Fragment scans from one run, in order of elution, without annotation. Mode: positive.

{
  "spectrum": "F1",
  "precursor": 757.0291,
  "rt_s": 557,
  "moz": [757.030, 755.505, 754.542, 754.439, 754.043, 753.658, 753.556, 748.635, 697.493, 650.936, 523.400, 331.217, 301.214, 283.264, 272.204, 242.115, 186.124, 166.135],
  "relInt": [100, 14, 6, 3, 9, 4, 3, 3, 3, 3, 3, 4, 4, 5, 3, 3, 4, 4]
}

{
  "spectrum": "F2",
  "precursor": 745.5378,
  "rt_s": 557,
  "moz": [743.551, 743.016, 742.550, 742.186, 742.014, 741.534, 447.310, 369.265, 365.222, 311.222, 272.198, 243.177, 231.201, 214.152, 185.133, 173.153, 115.112, 81.032],
  "relInt": [55, 18, 100, 21, 40, 81, 14, 14, 16, 16, 30, 19, 17, 65, 21, 44, 45, 15]
}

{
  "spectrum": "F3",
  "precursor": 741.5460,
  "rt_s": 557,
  "moz": [741.543, 739.579, 739.526, 737.828, 571.274, 488.327, 438.342, 373.197, 337.257, 301.215, 243.172, 233.171, 231.194, 214.151, 185.135, 173.153, 117.087, 89.059],
  "relInt": [100, 7, 7, 6, 7, 7, 9, 7, 7, 9, 10, 7, 11, 13, 7, 10, 8, 6]
}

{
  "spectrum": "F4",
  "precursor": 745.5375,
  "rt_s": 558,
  "moz": [743.572, 742.527, 741.994, 741.830, 741.555, 741.513, 661.456, 429.280, 301.719, 301.221, 272.196, 243.178, 214.153, 185.133, 173.153, 117.092, 115.112, 81.031],
  "relInt": [29, 22, 23, 25, 38, 21, 18, 18, 18, 20, 49, 51, 94, 48, 100, 26, 54, 31]
}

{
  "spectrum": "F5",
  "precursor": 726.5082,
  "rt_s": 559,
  "moz": [724.516, 723.469, 663.457, 648.102, 582.889, 526.351, 523.352, 449.271, 447.297, 445.319, 402.272, 391.289, 325.222, 317.144, 310.195, 217.115, 157.129, 137.106],
  "relInt": [96, 65, 68, 65, 56, 61, 74, 78, 74, 63, 63, 65, 93, 59, 56, 59, 59, 100]
}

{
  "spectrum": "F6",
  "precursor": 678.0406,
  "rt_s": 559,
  "moz": [678.047, 676.486, 675.954, 675.469, 674.998, 674.829, 674.490, 670.013, 659.384, 650.805, 369.403, 367.268, 341.282, 331.677, 312.282, 312.242, 117.089, 99.114],
  "relInt": [30, 27, 39, 100, 92, 16, 94, 26, 22, 14, 16, 18, 19, 15, 16, 14, 14, 14]
}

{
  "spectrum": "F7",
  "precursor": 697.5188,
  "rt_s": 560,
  "moz": [697.524, 696.006, 695.025, 670.534, 644.124, 557.330, 511.401, 502.904, 448.449, 294.209, 273.199, 263.130, 233.177, 217.194, 185.114, 175.142, 162.085, 117.088],
  "relInt": [100, 6, 9, 7, 9, 7, 7, 8, 7, 9, 7, 7, 10, 7, 12, 9, 7, 7]
}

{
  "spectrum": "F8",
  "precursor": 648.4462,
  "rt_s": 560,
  "moz": [648.440, 646.916, 645.978, 645.542, 645.482, 447.287, 438.303, 377.216, 367.269, 233.179, 215.176, 200.097, 195.150, 185.151, 175.134, 157.102, 155.058, 139.012],
  "relInt": [100, 8, 9, 10, 14, 9, 9, 7, 7, 8, 8, 6, 6, 7, 8, 7, 7, 7]
}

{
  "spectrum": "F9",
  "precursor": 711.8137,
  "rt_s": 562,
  "moz": [711.814, 709.772, 709.578, 709.471, 708.547, 708.492, 681.510, 555.349, 546.857, 403.250, 283.276, 267.156, 206.134, 177.126, 169.199, 137.105, 117.091, 81.070],
  "relInt": [100, 10, 15, 17, 14, 21, 11, 10, 10, 13, 14, 13, 12, 13, 10, 29, 19, 11]
}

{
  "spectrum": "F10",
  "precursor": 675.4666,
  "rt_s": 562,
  "moz": [675.471, 673.528, 673.465, 672.563, 672.516, 672.439, 389.219, 369.372, 368.246, 312.261, 280.258, 277.227, 253.300, 233.177, 204.150, 166.102, 145.106, 99.083],
  "relInt": [100, 47, 82, 34, 64, 35, 49, 64, 34, 34, 38, 34, 48, 60, 40, 38, 35, 59]
}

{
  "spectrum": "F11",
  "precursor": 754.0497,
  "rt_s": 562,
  "moz": [754.041, 752.475, 752.140, 751.514, 750.550, 713.630, 680.509, 582.898, 411.362, 305.867, 278.206, 266.173, 258.158, 239.045, 214.163, 175.080, 173.145, 115.112],
  "relInt": [83, 24, 33, 100, 31, 24, 46, 48, 26, 28, 24, 25, 29, 24, 25, 25, 26, 37]
}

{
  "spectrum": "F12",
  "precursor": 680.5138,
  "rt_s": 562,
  "moz": [680.513, 678.683, 678.545, 678.487, 678.439, 678.121, 678.037, 677.792, 677.457, 670.024, 669.524, 427.412, 399.324, 341.786, 312.774, 311.328, 204.151, 117.092],
  "relInt": [100, 1, 2, 1, 1, 1, 3, 1, 1, 1, 1, 1, 1, 1, 1, 1, 1, 1]
}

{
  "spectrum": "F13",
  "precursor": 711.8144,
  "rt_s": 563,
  "moz": [711.812, 709.591, 709.464, 679.467, 679.387, 651.479, 621.423, 428.268, 401.220, 233.181, 204.149, 199.157, 194.113, 169.196, 151.043, 118.098, 117.089, 99.082],
  "relInt": [100, 15, 18, 10, 11, 12, 12, 10, 12, 11, 11, 10, 10, 15, 10, 15, 11, 12]
}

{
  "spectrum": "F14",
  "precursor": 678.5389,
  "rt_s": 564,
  "moz": [678.542, 676.478, 675.976, 675.464, 674.993, 641.019, 634.939, 511.971, 507.438, 496.332, 419.376, 369.378, 349.266, 313.265, 311.320, 301.203, 233.177, 117.087],
  "relInt": [39, 21, 91, 100, 52, 21, 23, 22, 21, 24, 19, 26, 27, 19, 29, 20, 24, 20]
}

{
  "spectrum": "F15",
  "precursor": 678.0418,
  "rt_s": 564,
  "moz": [678.042, 676.514, 675.987, 675.465, 675.003, 674.490, 670.544, 622.410, 621.404, 489.184, 392.261, 369.376, 311.334, 253.290, 183.136, 117.096, 89.060, 81.032],
  "relInt": [41, 34, 53, 68, 100, 47, 33, 25, 16, 16, 18, 39, 21, 16, 16, 25, 30, 59]
}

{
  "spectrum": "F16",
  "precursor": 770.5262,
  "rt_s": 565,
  "moz": [770.527, 768.564, 768.036, 753.600, 752.617, 610.523, 553.358, 322.715, 321.195, 299.221, 284.271, 283.265, 263.246, 262.252, 250.263, 214.153, 173.095, 117.093],
  "relInt": [100, 12, 10, 11, 12, 10, 14, 10, 11, 11, 13, 21, 9, 23, 11, 10, 10, 14]
}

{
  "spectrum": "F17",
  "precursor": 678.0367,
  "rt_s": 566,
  "moz": [678.032, 676.476, 675.556, 675.479, 674.999, 674.486, 674.444, 670.526, 614.373, 595.837, 486.891, 399.826, 370.318, 273.181, 253.291, 175.134, 155.179, 101.090],
  "relInt": [50, 47, 39, 99, 84, 100, 34, 55, 35, 34, 38, 36, 47, 58, 59, 36, 45, 37]
}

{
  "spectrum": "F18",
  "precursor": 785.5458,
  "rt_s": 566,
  "moz": [785.552, 783.581, 783.029, 782.573, 782.523, 782.047, 781.575, 529.370, 468.810, 355.922, 281.151, 217.103, 215.145, 198.907, 177.161, 137.113, 117.092, 101.094],
  "relInt": [100, 12, 11, 9, 8, 8, 10, 9, 8, 9, 8, 8, 17, 8, 8, 8, 18, 8]
}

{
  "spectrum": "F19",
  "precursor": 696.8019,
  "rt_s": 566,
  "moz": [696.808, 693.458, 679.461, 637.211, 505.348, 419.229, 354.908, 345.228, 308.875, 285.220, 283.275, 277.227, 253.289, 252.908, 197.113, 190.900, 117.090, 103.059],
  "relInt": [100, 14, 9, 9, 10, 9, 10, 10, 10, 9, 12, 9, 19, 14, 10, 28, 14, 11]
}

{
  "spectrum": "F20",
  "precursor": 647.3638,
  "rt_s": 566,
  "moz": [647.362, 645.508, 641.805, 563.374, 497.332, 489.401, 474.295, 447.302, 361.248, 349.233, 250.050, 244.161, 218.071, 217.104, 207.142, 157.096, 108.084, 99.082],
  "relInt": [100, 37, 30, 23, 27, 21, 26, 19, 38, 23, 21, 21, 27, 18, 23, 19, 38, 36]
}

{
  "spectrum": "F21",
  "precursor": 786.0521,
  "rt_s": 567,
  "moz": [786.048, 784.078, 783.599, 783.541, 783.074, 782.037, 726.151, 563.373, 529.378, 505.330, 429.293, 394.235, 283.261, 262.202, 258.824, 166.137, 117.091, 99.082],
  "relInt": [100, 10, 13, 12, 14, 9, 7, 8, 6, 9, 7, 7, 7, 6, 7, 8, 12, 9]
}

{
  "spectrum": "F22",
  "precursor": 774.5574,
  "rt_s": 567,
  "moz": [772.487, 772.025, 771.526, 771.155, 771.028, 770.525, 503.366, 309.223, 301.217, 272.201, 243.179, 231.192, 186.132, 175.135, 173.157, 137.110, 108.087, 101.095],
  "relInt": [14, 24, 45, 14, 100, 76, 14, 14, 19, 18, 26, 18, 19, 15, 25, 16, 16, 12]
}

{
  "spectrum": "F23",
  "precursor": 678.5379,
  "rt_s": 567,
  "moz": [678.534, 677.013, 676.323, 675.968, 675.458, 675.000, 665.610, 658.664, 651.904, 650.084, 567.449, 491.320, 370.304, 369.369, 312.334, 312.262, 117.097, 81.033],
  "relInt": [40, 43, 45, 70, 100, 75, 40, 41, 38, 36, 38, 42, 64, 40, 46, 87, 45, 51]
}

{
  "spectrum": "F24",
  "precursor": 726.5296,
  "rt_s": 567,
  "moz": [724.979, 724.013, 723.066, 720.545, 686.437, 659.907, 528.373, 479.051, 317.249, 299.232, 283.241, 270.219, 219.142, 190.900, 162.905, 125.093, 117.091, 99.080],
  "relInt": [85, 94, 69, 60, 65, 63, 67, 62, 79, 58, 69, 100, 54, 83, 54, 62, 81, 58]
}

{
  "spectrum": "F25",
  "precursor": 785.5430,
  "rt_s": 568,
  "moz": [785.549, 783.568, 783.075, 782.043, 781.509, 727.530, 704.482, 703.511, 679.460, 548.361, 525.349, 313.709, 283.264, 175.136, 117.091, 115.110, 101.096, 95.051],
  "relInt": [100, 8, 4, 5, 4, 3, 5, 3, 3, 3, 3, 3, 3, 8, 6, 4, 3, 3]
}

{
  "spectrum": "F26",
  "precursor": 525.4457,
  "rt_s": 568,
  "moz": [525.452, 523.603, 523.275, 522.598, 508.128, 487.289, 369.138, 328.202, 303.129, 296.336, 283.277, 263.118, 239.095, 208.995, 191.893, 190.909, 148.934, 102.059],
  "relInt": [100, 4, 5, 6, 3, 5, 4, 3, 3, 3, 4, 3, 5, 3, 3, 8, 3, 3]
}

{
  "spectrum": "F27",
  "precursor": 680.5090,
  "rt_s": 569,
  "moz": [680.513, 678.941, 678.531, 678.030, 677.603, 677.473, 677.134, 670.024, 509.695, 427.419, 370.809, 370.305, 369.371, 369.333, 341.791, 215.153, 117.090, 85.098],
  "relInt": [100, 1, 3, 3, 1, 1, 1, 1, 1, 1, 1, 1, 1, 1, 1, 1, 1, 1]
}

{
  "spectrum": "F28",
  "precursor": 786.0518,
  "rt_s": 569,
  "moz": [786.050, 784.528, 784.098, 783.857, 783.587, 782.606, 782.327, 781.825, 735.815, 529.369, 317.696, 272.176, 253.155, 243.176, 233.180, 117.091, 83.087, 81.023],
  "relInt": [100, 5, 3, 4, 10, 5, 3, 3, 4, 3, 4, 3, 3, 5, 4, 3, 3, 4]
}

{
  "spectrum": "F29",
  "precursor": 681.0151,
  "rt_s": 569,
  "moz": [681.016, 679.456, 679.030, 678.530, 678.034, 677.566, 621.411, 370.307, 341.292, 312.263, 311.334, 283.271, 215.148, 169.200, 141.165, 117.089, 85.104, 81.030],
  "relInt": [100, 1, 1, 4, 2, 1, 1, 1, 1, 1, 1, 1, 1, 1, 1, 2, 1, 1]
}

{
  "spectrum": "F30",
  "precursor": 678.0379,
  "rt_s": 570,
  "moz": [678.040, 676.490, 675.507, 675.419, 674.501, 673.622, 669.521, 518.339, 487.328, 373.244, 344.219, 311.325, 306.248, 273.198, 235.096, 223.810, 215.159, 115.075],
  "relInt": [100, 48, 88, 44, 37, 36, 39, 47, 40, 37, 59, 41, 38, 36, 47, 82, 35, 61]
}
